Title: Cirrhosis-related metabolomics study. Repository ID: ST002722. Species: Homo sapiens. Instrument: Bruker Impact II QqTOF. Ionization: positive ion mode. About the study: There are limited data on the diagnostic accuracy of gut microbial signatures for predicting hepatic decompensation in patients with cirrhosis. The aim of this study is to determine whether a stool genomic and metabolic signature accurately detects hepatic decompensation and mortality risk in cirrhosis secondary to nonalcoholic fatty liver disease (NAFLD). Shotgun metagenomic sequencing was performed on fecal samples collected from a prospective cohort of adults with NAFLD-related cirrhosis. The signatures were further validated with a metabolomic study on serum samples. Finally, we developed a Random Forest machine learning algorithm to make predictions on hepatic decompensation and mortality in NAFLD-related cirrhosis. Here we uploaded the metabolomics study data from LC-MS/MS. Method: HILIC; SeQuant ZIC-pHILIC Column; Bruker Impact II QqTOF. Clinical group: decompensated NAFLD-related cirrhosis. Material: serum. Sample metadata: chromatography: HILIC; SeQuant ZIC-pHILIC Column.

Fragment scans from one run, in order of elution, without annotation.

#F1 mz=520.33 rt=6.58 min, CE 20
major [>50%]: m/z 184.08	104.11	520.35
minor [<10%]: m/z 86.10	185.08	502.34	518.33	105.11	504.35	258.12

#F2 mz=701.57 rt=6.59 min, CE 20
major [>50%]: m/z 184.08
moderate [10-50%]: m/z 701.57
minor [<10%]: m/z 185.08

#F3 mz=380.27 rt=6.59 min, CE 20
major [>50%]: m/z 264.28

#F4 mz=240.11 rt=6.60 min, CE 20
major [>50%]: m/z 240.11

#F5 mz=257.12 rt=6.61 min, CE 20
major [>50%]: m/z 257.12	125.08	108.05

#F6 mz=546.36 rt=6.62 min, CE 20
major [>50%]: m/z 544.35	546.36	104.11	184.08
minor [<10%]: m/z 185.08

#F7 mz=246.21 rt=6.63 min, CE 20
major [>50%]: m/z 246.21

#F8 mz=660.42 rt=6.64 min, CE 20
major [>50%]: m/z 431.33
moderate [10-50%]: m/z 660.41	467.35	413.31	432.33	414.32

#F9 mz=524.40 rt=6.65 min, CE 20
major [>50%]: m/z 524.38	184.08	104.11	522.36
minor [<10%]: m/z 185.08	105.11	506.37	86.10	521.35	504.35

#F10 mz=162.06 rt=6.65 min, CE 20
major [>50%]: m/z 100.08

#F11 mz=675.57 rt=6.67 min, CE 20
major [>50%]: m/z 184.08
moderate [10-50%]: m/z 675.55
minor [<10%]: m/z 673.53

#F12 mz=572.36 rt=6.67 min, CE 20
major [>50%]: m/z 570.36	572.37	565.36	104.11

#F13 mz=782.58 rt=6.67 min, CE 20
major [>50%]: m/z 184.08	782.58
minor [<10%]: m/z 780.57	185.08

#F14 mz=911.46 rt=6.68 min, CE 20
major [>50%]: m/z 911.45	496.35

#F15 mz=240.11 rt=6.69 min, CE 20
major [>50%]: m/z 240.11

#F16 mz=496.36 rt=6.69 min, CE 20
major [>50%]: m/z 184.08	496.35	104.11
minor [<10%]: m/z 478.34	185.08	494.33	86.10	105.11	258.12

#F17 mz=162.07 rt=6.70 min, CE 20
major [>50%]: m/z 145.04	116.06
moderate [10-50%]: m/z 86.99

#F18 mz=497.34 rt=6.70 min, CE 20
major [>50%]: m/z 184.08	104.11
moderate [10-50%]: m/z 497.35
minor [<10%]: m/z 478.34	185.08	86.10	105.11	258.12	479.34

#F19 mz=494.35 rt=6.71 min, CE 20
major [>50%]: m/z 184.08	104.11
minor [<10%]: m/z 478.34	494.33	185.08	86.10	105.11	258.12

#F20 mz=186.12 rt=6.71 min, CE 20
major [>50%]: m/z 128.08
moderate [10-50%]: m/z 100.08	82.07	129.08

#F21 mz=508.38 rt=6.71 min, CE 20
major [>50%]: m/z 104.11	184.08	508.38
moderate [10-50%]: m/z 508.35

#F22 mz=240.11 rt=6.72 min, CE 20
major [>50%]: m/z 240.11

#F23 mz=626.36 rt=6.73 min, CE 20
major [>50%]: m/z 414.31
moderate [10-50%]: m/z 450.33	432.32	626.36	620.90	415.31

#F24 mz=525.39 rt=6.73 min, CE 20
major [>50%]: m/z 184.08	104.11	525.38
moderate [10-50%]: m/z 523.37	522.36
minor [<10%]: m/z 506.37	105.11	185.08	86.10	258.12

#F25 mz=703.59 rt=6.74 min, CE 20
major [>50%]: m/z 184.08
moderate [10-50%]: m/z 703.58	701.57
minor [<10%]: m/z 185.08

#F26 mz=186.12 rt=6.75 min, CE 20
major [>50%]: m/z 128.08
moderate [10-50%]: m/z 100.08	70.07
minor [<10%]: m/z 129.08	82.07

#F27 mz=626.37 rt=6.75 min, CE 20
major [>50%]: m/z 414.31
moderate [10-50%]: m/z 450.33	432.32	626.37	415.31	608.35

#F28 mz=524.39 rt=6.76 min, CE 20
major [>50%]: m/z 524.38	184.08	104.11	522.36
minor [<10%]: m/z 185.08	105.12	506.37	86.10	504.35	521.35	258.12

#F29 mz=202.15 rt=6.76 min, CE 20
major [>50%]: m/z 88.04
moderate [10-50%]: m/z 144.11

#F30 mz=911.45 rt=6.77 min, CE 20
major [>50%]: m/z 911.44
moderate [10-50%]: m/z 496.35
